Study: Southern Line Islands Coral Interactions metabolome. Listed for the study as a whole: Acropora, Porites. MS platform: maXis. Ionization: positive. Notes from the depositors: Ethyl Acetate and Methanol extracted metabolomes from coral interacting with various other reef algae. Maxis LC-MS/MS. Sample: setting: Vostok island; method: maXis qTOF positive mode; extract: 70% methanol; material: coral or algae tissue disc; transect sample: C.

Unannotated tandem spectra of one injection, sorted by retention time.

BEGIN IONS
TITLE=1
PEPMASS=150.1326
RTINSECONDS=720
106.0697 35
107.0706 34
108.0757 29
118.0521 23
119.0593 87
120.0829 78
121.0926 25
133.0793 73
133.9588 25
134.0786 34
134.0960 34
135.1031 100
END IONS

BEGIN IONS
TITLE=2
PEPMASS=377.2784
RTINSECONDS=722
107.9677 24
121.0634 19
122.0356 20
123.0452 21
137.0930 19
165.0881 20
174.9352 22
197.0099 19
226.0420 21
235.1268 20
237.1148 28
243.0297 21
247.1772 20
261.1508 22
291.1557 21
302.7447 19
317.1619 21
317.2343 17
318.2028 18
319.1876 19
319.2155 19
320.2298 18
321.1708 18
329.2214 17
333.1587 23
360.3243 26
375.2212 29
375.2441 100
END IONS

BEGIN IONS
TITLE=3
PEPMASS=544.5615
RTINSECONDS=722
90.9761 80
135.0144 80
158.9564 66
193.0814 65
195.1415 69
205.0417 68
222.1317 58
233.1095 63
237.1105 62
258.9568 69
270.9826 59
274.1009 66
295.3088 61
331.2922 59
351.2260 63
358.8767 59
375.3273 61
415.3500 66
441.3846 65
443.3294 92
481.3178 61
485.3780 61
514.2773 61
515.4425 76
541.4305 100
542.4966 77
542.5760 80
542.8442 85
END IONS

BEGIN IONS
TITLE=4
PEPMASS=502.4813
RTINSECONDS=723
115.0725 25
125.1281 34
133.0902 30
149.0193 29
157.8366 22
158.9666 45
185.0680 28
189.0916 22
221.1154 24
247.0507 23
258.0768 23
261.1523 64
277.1780 24
291.2255 28
295.1413 23
303.1588 26
305.1790 23
331.2487 24
347.1978 26
387.2547 32
402.2856 28
433.2184 29
437.2175 36
457.2826 35
458.2354 25
458.2993 35
500.3427 23
500.5177 100
END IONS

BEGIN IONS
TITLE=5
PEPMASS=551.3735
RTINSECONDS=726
123.0432 31
136.0527 35
158.9767 30
206.1903 29
228.2338 48
253.3000 33
254.2816 75
265.1358 31
279.2227 31
282.3140 56
323.1530 32
325.1625 29
363.1506 29
377.9815 29
470.2823 31
487.3282 31
492.5512 100
493.5539 51
506.5370 42
506.5706 38
517.3791 30
535.4533 32
548.3844 52
548.4991 38
548.5693 41
549.1310 30
549.2854 52
549.3510 85
END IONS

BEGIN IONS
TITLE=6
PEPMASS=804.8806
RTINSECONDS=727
158.9638 39
181.0876 30
226.9492 36
228.9557 20
242.9259 27
267.1203 28
347.1977 26
362.9305 21
422.2767 27
430.9120 36
439.1292 21
465.2192 20
489.4122 22
498.8983 34
508.5921 21
522.5330 21
522.5974 100
523.5967 76
524.6075 23
526.7020 22
602.8307 23
634.8812 31
645.9596 21
763.2589 22
777.7393 22
801.4188 28
801.7456 24
802.6376 37
END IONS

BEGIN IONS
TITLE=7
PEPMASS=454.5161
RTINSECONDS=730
123.0421 48
133.0952 61
144.1397 54
165.0825 51
178.0981 57
179.1649 47
190.9799 47
198.2153 46
219.8569 55
226.2549 83
228.2342 46
230.2451 47
246.1606 51
253.1072 45
255.3000 68
293.1826 47
301.1840 48
319.0582 54
341.1909 59
351.1785 51
371.2559 46
386.3828 45
387.2636 55
400.2812 58
402.8618 44
435.2629 46
436.4922 73
452.4815 100
END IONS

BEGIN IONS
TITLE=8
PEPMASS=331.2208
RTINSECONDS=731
93.0672 89
99.0772 70
150.0735 26
157.1006 61
169.0860 56
183.1461 39
189.1281 43
211.0696 50
240.2635 52
255.1225 76
268.2680 57
273.1441 78
273.1737 87
276.3244 22
287.1617 89
301.1570 80
301.2399 28
316.2563 44
325.3755 72
329.1381 59
329.1923 89
329.2790 100
END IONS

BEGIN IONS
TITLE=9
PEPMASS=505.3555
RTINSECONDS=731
163.1170 33
207.0980 34
222.0527 37
226.9565 35
228.2436 37
233.1136 34
234.1145 60
252.1017 31
262.1097 34
279.1538 32
280.1857 31
331.2938 33
333.3002 35
373.3235 35
381.1898 33
416.2432 37
437.2425 32
443.3464 35
445.3195 53
457.2752 31
459.3118 40
474.1767 32
485.4057 52
487.3255 31
502.4474 44
503.2835 100
503.4114 93
503.4669 76
END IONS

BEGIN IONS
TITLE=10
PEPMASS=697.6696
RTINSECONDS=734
158.9616 39
180.0183 18
186.1341 18
191.0706 23
216.9213 28
226.9513 100
228.9562 15
276.1378 19
287.3195 20
319.1575 16
342.0663 15
345.2283 16
379.9192 16
380.2606 15
387.3378 16
401.2013 17
427.1673 16
434.8904 17
461.3262 19
461.3733 16
469.3595 16
497.3345 20
499.3531 15
528.4302 23
637.5811 16
694.4429 18
695.3710 16
695.6237 26
END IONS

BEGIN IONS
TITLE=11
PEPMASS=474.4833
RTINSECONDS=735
116.0513 59
147.1031 59
172.1129 66
184.9733 57
200.9506 68
236.0451 58
243.0780 61
277.1660 61
281.1013 64
293.8945 55
337.1615 59
343.1975 55
349.2592 63
353.1646 55
361.3431 71
385.3417 55
405.2412 72
413.3347 64
415.3339 59
416.2761 62
417.2917 100
441.3385 58
441.7484 55
445.2526 58
456.2818 59
456.4518 59
457.3155 55
472.2866 63
END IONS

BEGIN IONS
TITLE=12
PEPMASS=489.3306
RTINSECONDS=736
45.9088 33
90.9761 40
109.0991 34
158.9599 42
159.9642 36
162.1314 33
173.0159 35
177.0897 37
193.0800 54
202.1629 35
249.1449 34
250.1261 33
252.1574 39
271.9106 37
331.2994 35
399.2972 43
401.3626 38
416.2372 38
422.2238 37
428.2531 36
431.3478 34
472.3515 46
486.3305 35
486.4938 56
487.2933 57
487.3390 57
487.4091 100
487.5066 71
END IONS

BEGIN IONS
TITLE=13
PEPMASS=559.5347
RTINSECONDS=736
123.0393 45
135.0676 47
136.0479 48
136.1187 55
139.0333 51
149.9972 46
158.9589 59
171.0475 53
205.1196 58
216.9204 46
219.0190 53
245.1990 68
282.3207 67
285.0932 52
288.9440 52
343.2556 48
365.1441 44
447.3761 57
459.3427 47
473.3990 49
489.3307 46
499.4257 45
503.3253 59
519.3043 45
557.4023 100
557.4112 75
557.4460 68
557.4833 82
END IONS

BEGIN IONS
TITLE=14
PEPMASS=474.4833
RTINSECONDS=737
90.9743 51
135.0086 58
172.1133 100
172.1506 65
177.1084 49
178.1350 54
179.1113 53
189.1329 53
227.0865 58
277.1743 51
305.1098 53
305.8299 53
363.0822 76
375.1619 53
387.2602 66
405.3057 49
407.1069 72
413.2381 55
415.2838 51
416.2473 78
417.2962 51
417.3734 49
429.1602 61
431.2698 51
457.1883 54
457.3310 54
472.4166 57
472.4816 86
END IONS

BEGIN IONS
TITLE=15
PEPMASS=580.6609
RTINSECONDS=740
100.1138 13
123.0862 14
130.1585 19
158.9591 22
195.0919 13
226.9499 38
242.2891 13
242.9265 27
254.2862 62
255.2911 14
256.2680 14
256.2968 13
268.3032 22
282.3171 100
283.3210 17
285.2988 17
310.3090 14
335.2171 15
492.5537 23
493.5598 15
494.4329 14
510.5586 14
511.4118 16
511.5649 15
518.4486 14
562.5928 14
563.5895 15
577.3565 21
END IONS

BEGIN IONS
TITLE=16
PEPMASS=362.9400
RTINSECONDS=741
90.9759 17
90.9949 9
123.0989 10
124.0903 12
158.9606 100
161.0128 10
179.0761 10
191.0624 10
208.1118 9
226.9493 39
233.1111 11
245.0708 14
263.1257 11
273.1488 10
275.1657 10
282.2231 10
302.1851 10
303.0819 11
303.2274 10
305.1971 18
307.1517 32
321.9179 10
343.1959 14
347.1787 10
361.1613 22
361.1936 34
361.2242 66
361.2684 88
END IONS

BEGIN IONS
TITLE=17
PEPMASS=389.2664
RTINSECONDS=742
98.0948 33
123.0443 30
166.0762 37
177.0769 38
179.1035 29
187.1430 33
197.1043 35
216.1218 33
221.1100 31
233.1070 59
253.1039 40
258.1573 31
263.1606 32
277.0654 33
278.1963 37
287.2319 35
289.1681 31
321.1484 36
327.1615 34
329.1446 53
329.2060 31
331.1888 58
333.2013 33
334.1685 35
343.1495 32
347.2395 41
387.2388 100
387.2451 63
END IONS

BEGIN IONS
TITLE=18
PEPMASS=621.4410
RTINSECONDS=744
151.0334 26
156.8863 28
207.1727 27
216.9266 23
226.9511 100
256.2668 24
263.1254 27
273.1641 25
284.2921 24
311.3136 31
350.9968 24
365.1767 28
365.2147 24
393.2255 23
399.7450 31
425.7590 26
432.3058 25
459.3166 25
465.2607 24
520.5789 43
563.4654 26
589.2190 23
590.4565 23
619.2936 54
619.3757 67
619.4031 66
619.4566 38
619.5158 25
END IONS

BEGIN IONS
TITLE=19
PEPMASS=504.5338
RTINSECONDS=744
123.0413 76
123.1193 58
195.0980 54
221.1225 48
226.9491 53
237.1088 54
253.1120 50
261.1548 55
332.1895 50
333.2061 53
336.1664 52
351.1701 66
362.2766 54
378.4012 48
389.2217 64
421.2043 62
434.3857 50
441.3510 51
445.2845 100
458.3799 49
470.2888 50
485.3288 48
487.2073 53
501.3580 50
501.3695 64
501.3931 48
502.3565 78
502.3906 68
END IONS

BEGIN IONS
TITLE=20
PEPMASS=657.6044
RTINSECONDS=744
150.1321 45
157.1057 51
158.9667 50
193.0783 57
226.9498 90
230.9195 46
268.9533 47
270.1329 46
270.9842 48
331.2180 49
362.9243 55
375.2562 50
413.2683 67
417.3814 45
431.3503 49
445.2552 47
471.1179 60
492.5440 51
493.5631 47
533.2564 52
557.5310 46
584.3927 46
589.3575 46
600.9251 52
621.4038 56
655.4907 90
655.5667 100
655.5885 59
END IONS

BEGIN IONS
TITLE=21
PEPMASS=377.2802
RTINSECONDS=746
95.0843 21
103.0041 28
106.9480 21
107.9651 26
111.0791 24
139.0830 25
149.0897 23
162.0963 25
164.0815 22
174.9617 26
182.1047 24
189.9909 26
193.0815 67
204.1009 22
207.0946 28
233.0401 26
248.1036 30
261.1561 24
263.1624 22
277.1296 23
279.1532 25
289.1714 21
311.1580 23
317.1553 25
318.1769 46
319.1855 28
321.1306 23
375.2448 100
END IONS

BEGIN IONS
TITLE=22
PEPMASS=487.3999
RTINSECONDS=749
122.0970 44
125.0219 45
158.9647 44
179.1359 44
221.1105 39
233.1531 41
235.1344 45
262.1516 54
264.2311 41
265.1378 44
277.1787 82
278.1770 39
286.3124 39
331.2974 44
334.1219 47
354.1844 46
363.2088 57
375.2327 47
397.3208 43
417.2021 41
417.2549 77
419.2821 45
430.3625 43
434.9331 43
445.3781 42
485.3398 100
485.3587 75
485.3890 61
END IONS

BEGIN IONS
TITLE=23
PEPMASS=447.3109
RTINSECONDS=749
107.9669 44
153.0523 21
158.9642 39
174.1303 21
178.9874 21
181.0823 21
188.9849 32
207.0940 22
265.0683 23
267.1170 21
317.1887 25
317.2299 21
321.2688 25
323.1910 21
333.1931 21
377.1867 24
384.2171 21
387.1801 22
387.3133 44
389.2982 30
391.2127 21
399.2620 21
403.7278 24
444.4062 21
445.2401 100
445.2744 44
445.3282 85
445.3587 46
END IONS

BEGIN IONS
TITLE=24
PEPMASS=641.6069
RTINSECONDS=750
107.9710 42
113.1335 32
177.0918 35
226.9464 78
232.8906 32
237.0460 34
245.1116 32
245.1896 32
255.2260 43
282.1467 33
282.3339 36
285.9069 38
291.1438 38
292.1635 38
300.9689 35
314.8864 32
323.1746 43
331.2341 38
371.1584 60
395.2425 38
431.3105 33
439.0541 33
505.2920 40
574.5574 32
584.4179 33
585.5588 33
638.5526 32
639.4084 100
END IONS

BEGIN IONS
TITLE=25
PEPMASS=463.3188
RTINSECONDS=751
115.0763 32
116.0499 26
123.0416 46
135.0038 27
137.0554 58
165.0916 26
175.0322 29
189.0854 39
203.0573 26
223.0930 41
235.1185 42
251.1164 32
251.1744 30
261.1480 31
281.1402 33
290.1689 31
319.1591 28
331.2489 38
333.1992 50
335.1895 27
345.1670 32
361.1941 27
389.2440 34
399.3353 28
417.2586 30
419.2295 27
461.2820 100
461.3552 86
END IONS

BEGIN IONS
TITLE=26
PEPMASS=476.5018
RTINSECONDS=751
84.0615 43
114.1388 34
122.0960 38
171.0624 35
179.1770 43
191.1079 41
223.0900 41
231.1253 41
253.1593 35
254.2848 39
262.1525 41
275.0753 34
303.3066 43
312.0449 35
319.1698 46
321.2034 38
360.2226 34
387.2570 42
406.3100 35
417.3113 59
419.2336 41
442.2655 34
458.3230 34
473.2845 50
473.3839 100
474.3152 47
474.3806 83
474.5193 35
END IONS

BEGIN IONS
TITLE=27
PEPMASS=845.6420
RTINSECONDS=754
158.9606 29
215.8511 32
226.9477 74
267.1613 29
275.1583 27
287.2230 36
294.9346 31
304.1491 33
309.0107 29
315.0933 32
362.9197 29
377.1205 30
380.1570 29
399.2234 32
403.2622 31
430.2261 34
449.2955 32
489.4716 28
521.3629 30
522.5938 96
523.5908 100
773.6667 29
841.8190 32
841.9256 29
842.6274 41
842.7863 49
843.5378 41
843.6343 41
END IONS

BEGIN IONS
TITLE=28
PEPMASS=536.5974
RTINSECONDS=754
152.1026 40
179.0995 40
200.9511 40
240.2673 39
254.2797 72
256.2616 100
265.1125 50
267.2785 40
273.1688 45
284.2903 76
289.1320 42
310.2050 40
313.1989 48
329.2360 40
333.2678 40
335.1835 40
399.1797 43
419.0701 47
469.3331 39
479.3741 40
482.5139 49
487.7997 45
495.2595 61
533.3309 44
533.5513 49
534.2576 40
534.3396 62
534.5546 90
END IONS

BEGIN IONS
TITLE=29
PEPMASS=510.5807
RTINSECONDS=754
128.9501 10
134.0326 9
166.0535 9
202.1024 13
226.9532 16
237.1016 12
240.0884 8
255.0786 8
267.1158 12
284.2958 8
335.1490 8
340.2514 10
366.4099 9
372.1547 9
383.8877 10
385.2694 10
420.2934 10
445.1999 9
447.3780 10
453.3251 9
453.3633 8
454.4955 12
464.5347 8
492.4970 9
507.3262 17
508.3280 15
508.4416 8
508.5785 100
END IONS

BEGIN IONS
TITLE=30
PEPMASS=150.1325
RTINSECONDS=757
93.0661 18
104.0522 24
106.0606 51
117.0617 19
118.0479 29
119.0575 18
120.0589 19
120.0790 77
121.0826 55
133.0730 100
134.0957 48
135.0713 14
135.1035 43
136.1033 25
END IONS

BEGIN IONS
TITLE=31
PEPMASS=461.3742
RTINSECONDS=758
123.0389 38
149.0982 38
151.0513 36
151.1467 38
197.1251 37
199.0805 34
221.0698 35
255.0435 34
257.0756 49
259.0708 35
282.3124 38
293.1291 35
302.1841 43
307.1590 44
334.2350 34
350.2810 36
375.1942 38
391.3604 35
403.2316 71
403.3015 58
447.3358 37
459.1685 35
459.2676 100
459.3069 59
459.3385 91
459.3566 53
459.3692 63
459.4090 42
END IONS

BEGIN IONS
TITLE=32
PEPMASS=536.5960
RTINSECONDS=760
105.0461 25
109.1012 20
121.1044 24
123.0423 22
175.0350 21
181.0770 18
200.9507 18
226.9499 29
239.0453 20
245.1118 18
254.2879 31
256.2623 57
257.2749 20
265.1754 20
268.3124 18
282.3095 23
284.2954 100
286.3126 20
299.1935 18
323.1447 20
328.1552 19
347.1460 19
416.8831 21
473.2561 19
492.5484 25
497.2950 23
533.5380 24
534.5745 24
END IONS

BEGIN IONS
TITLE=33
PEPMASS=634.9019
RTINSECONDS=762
135.1046 6
147.0789 5
158.9621 13
168.0850 5
192.1391 5
226.9505 100
227.9501 10
242.9228 8
291.2390 5
294.9356 4
295.1548 6
302.1303 5
327.1642 5
362.9243 6
417.1918 6
430.9080 8
442.3634 5
478.3529 5
485.8478 5
494.5466 5
522.6037 9
572.4793 5
606.6534 6
609.5444 5
631.3428 5
631.4639 7
631.5805 5
632.5057 7
END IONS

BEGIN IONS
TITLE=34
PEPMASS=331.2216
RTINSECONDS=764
63.9011 61
109.0618 39
119.0891 66
144.8118 66
147.1178 64
150.0900 75
157.0502 46
159.0570 69
191.1612 44
192.0677 51
205.0800 64
219.9304 41
225.2189 64
232.2021 43
235.0984 44
274.1112 64
276.1151 71
287.1642 44
288.1600 66
315.1766 64
329.1370 100
329.1726 49
329.1963 72
END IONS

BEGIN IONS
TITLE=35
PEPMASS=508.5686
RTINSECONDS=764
126.0875 26
170.1924 32
182.0857 29
193.0841 28
197.2075 30
221.1097 29
226.2566 46
226.9517 32
235.1283 26
252.8757 26
254.2844 64
270.1252 26
282.3158 30
323.1665 27
333.1974 26
349.2076 35
379.8219 28
389.2100 27
391.1702 27
409.1577 27
417.3470 29
421.2122 31
423.2147 29
464.5159 27
505.3356 68
506.3328 100
506.4571 28
506.5276 27
END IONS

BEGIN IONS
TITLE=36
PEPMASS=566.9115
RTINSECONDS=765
111.1170 5
152.8634 5
158.9620 43
158.9846 5
177.1248 5
226.9510 100
227.9543 7
228.9596 5
255.2907 8
267.1735 5
282.3183 6
284.2878 9
293.1442 5
296.9643 5
313.8607 5
333.2018 5
362.9302 7
417.2057 6
431.2916 5
478.5595 5
510.5598 6
520.5870 5
540.4681 6
563.3810 8
564.3796 11
564.6142 11
564.8637 5
565.3859 13
END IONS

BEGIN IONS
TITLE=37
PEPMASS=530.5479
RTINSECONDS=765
153.0505 44
157.0206 39
165.0571 45
181.0455 42
189.0604 45
189.0869 45
205.0805 40
205.1176 47
213.0200 41
226.9480 91
247.1393 41
261.0536 39
265.1505 41
277.1751 47
291.1518 43
326.1547 46
335.2176 80
337.1737 40
347.2251 40
389.2995 43
431.3867 41
432.1394 42
472.4052 63
482.3245 40
496.3252 47
527.4442 100
528.4459 86
528.5339 58
END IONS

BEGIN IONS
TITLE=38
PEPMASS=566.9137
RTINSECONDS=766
123.0402 7
158.9642 19
172.1095 5
226.9523 100
228.9611 6
254.2776 7
255.2275 4
268.2975 12
279.1274 5
282.3139 13
284.2940 11
286.3059 5
325.1639 5
364.9636 5
371.2646 5
390.2354 5
462.3329 5
488.4029 5
499.4467 5
504.3621 5
505.3281 5
510.5562 6
548.5387 6
563.3801 11
564.3769 9
564.5983 10
565.3367 9
565.3857 7
END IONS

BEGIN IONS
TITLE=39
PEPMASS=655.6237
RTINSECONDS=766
123.1021 39
158.9648 31
177.0792 27
191.2005 28
217.1029 29
226.9543 61
251.1200 27
322.9782 28
337.0098 29
345.2258 29
349.2462 32
362.2878 28
411.2435 32
414.2318 28
416.2963 28
417.2471 29
466.7773 34
473.3149 28
478.2207 28
519.3887 37
527.3938 30
557.5420 31
559.4941 29
651.8397 30
652.4481 31
653.3802 31
653.4689 47
653.5897 100
END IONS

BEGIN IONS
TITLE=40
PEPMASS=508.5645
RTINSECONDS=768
123.0397 46
167.1420 27
242.2764 22
247.2166 21
251.1182 22
253.1066 22
256.2637 22
256.3227 29
263.1266 24
263.1633 50
269.2457 24
271.1400 25
273.3041 21
275.1687 25
282.3190 38
284.3141 25
286.3010 23
331.1872 22
331.7707 38
371.0786 21
371.1643 29
373.1574 21
377.7954 22
393.2313 28
403.2884 21
464.5154 37
505.3354 42
506.3310 100
END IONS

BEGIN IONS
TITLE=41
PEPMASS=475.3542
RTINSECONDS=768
124.0462 21
153.0524 22
163.1087 21
172.1087 39
179.9646 29
194.9080 20
205.0513 23
226.9484 21
235.1042 22
263.1213 22
271.0603 21
273.0672 20
361.2032 20
386.3153 21
389.2353 34
406.3479 19
411.2495 21
412.3562 30
414.2539 22
415.3181 27
431.2818 41
431.8194 19
443.2935 20
472.4888 100
473.2751 30
473.3163 43
473.3957 39
473.4914 58
END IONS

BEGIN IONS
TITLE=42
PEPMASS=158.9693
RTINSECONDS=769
132.0814 37
133.0760 35
146.0817 100
154.0606 27
156.0583 24
157.0894 31
END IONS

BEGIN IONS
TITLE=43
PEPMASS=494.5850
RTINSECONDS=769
90.9777 22
122.0279 19
127.1103 19
151.0932 22
151.1495 19
153.0863 20
155.0686 20
158.9619 100
182.0875 22
221.1136 22
226.9525 59
254.2965 19
256.2598 19
270.3170 20
277.1433 19
279.1849 25
286.3034 19
291.0785 20
310.1389 22
347.1114 19
374.3203 20
427.3049 20
429.3371 19
431.2845 23
491.4473 22
492.3815 21
492.7939 21
493.0369 20
END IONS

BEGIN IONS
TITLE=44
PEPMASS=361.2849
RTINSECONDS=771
90.9746 63
124.0460 22
132.9867 30
158.9642 100
161.0534 30
180.0417 22
183.8324 23
187.0497 22
188.9108 32
205.1165 21
209.0893 32
223.0906 25
226.9511 33
227.9657 26
233.1092 28
235.1283 29
237.1102 23
275.1263 24
301.1817 34
303.1437 34
303.1954 52
304.1781 24
305.1265 26
305.1579 23
305.2447 35
333.2037 48
359.2097 41
359.2543 38
END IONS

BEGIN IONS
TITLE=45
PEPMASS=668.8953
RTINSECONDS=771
108.0806 28
123.9441 27
158.9558 25
221.1476 31
225.9806 32
226.9480 100
242.9288 27
294.9361 34
302.2061 26
319.1884 25
341.2557 28
359.2610 25
363.3241 28
365.1911 25
381.2147 27
382.1752 28
383.1914 27
440.1512 30
443.3724 25
447.2744 29
550.3008 33
552.9795 25
595.0801 30
666.4197 32
666.5966 39
667.2970 30
667.3493 45
667.3893 31
END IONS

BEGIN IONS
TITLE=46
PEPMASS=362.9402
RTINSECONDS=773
137.0914 16
158.9621 100
159.9660 18
164.9953 16
165.0899 15
193.0801 19
205.0776 16
226.9520 45
235.1349 15
239.0886 18
243.1279 16
249.1797 19
265.1270 16
278.1394 15
291.2189 17
294.1289 16
301.1397 16
301.2318 16
303.1597 15
303.2249 15
305.1758 31
315.1376 15
317.1017 15
337.2897 20
345.2003 16
361.1319 24
361.2234 36
361.2709 98
END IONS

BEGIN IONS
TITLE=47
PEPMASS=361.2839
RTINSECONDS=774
90.9786 36
110.1015 25
130.0834 31
153.0870 27
158.9643 100
159.1197 24
159.9644 31
163.0757 36
189.1602 30
207.0982 34
226.9493 52
229.0463 32
233.1249 41
239.8493 32
271.1500 30
292.1707 29
295.1107 28
301.1422 24
303.1521 32
305.1686 28
308.0337 28
313.1959 32
317.1654 32
329.2018 25
346.2271 34
359.1448 26
359.1823 30
359.2125 55
END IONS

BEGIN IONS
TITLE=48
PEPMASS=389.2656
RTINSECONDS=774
46.0154 51
136.0457 55
158.0970 58
187.8840 59
215.0285 74
221.0741 53
229.1096 77
235.0936 64
235.1325 76
236.0637 69
239.0886 74
239.8413 56
251.0842 55
251.1252 58
293.1353 53
303.1452 64
323.1664 67
323.2451 53
329.1260 51
331.1838 77
331.2200 54
332.1908 100
332.2242 54
340.7529 59
368.8163 60
387.1930 95
387.2412 62
387.3429 53
END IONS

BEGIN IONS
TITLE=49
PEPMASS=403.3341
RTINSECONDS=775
120.0742 60
137.1310 45
161.0576 45
176.0413 49
207.0986 49
219.0992 55
221.0844 70
221.1584 54
249.1497 48
262.1584 49
263.1681 56
273.1378 55
285.1620 54
285.1855 61
287.1377 46
288.1848 54
289.1976 59
291.2271 54
297.1912 48
312.1111 48
313.1950 100
331.2074 96
337.2215 63
343.1760 93
343.2203 67
345.2383 89
347.2335 56
401.2463 48
END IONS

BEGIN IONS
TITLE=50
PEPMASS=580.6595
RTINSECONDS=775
133.0618 17
134.9511 18
175.9594 19
226.9542 32
232.1032 17
237.1182 16
240.2844 21
240.9154 21
242.9232 23
243.9547 25
253.1904 16
253.2157 19
254.2796 100
268.2953 24
273.1806 17
282.3112 69
283.3152 36
284.2879 31
295.1953 16
352.3512 18
368.1642 17
381.4383 18
417.3276 17
492.5500 63
524.5689 20
538.7797 18
577.3657 46
578.3962 24
END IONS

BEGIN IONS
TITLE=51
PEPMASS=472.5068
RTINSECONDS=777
113.0951 34
116.0505 61
135.0006 100
163.0701 36
172.1102 91
173.1149 34
173.1359 51
177.0892 39
189.0501 50
193.0861 40
203.1001 33
204.0856 35
226.9492 35
243.9315 34
244.2611 36
258.1368 41
258.2840 35
262.1561 33
263.1341 47
319.1738 38
345.7187 39
349.1169 36
361.2627 43
405.2681 35
415.3391 37
438.2986 39
443.3551 38
451.4974 34
END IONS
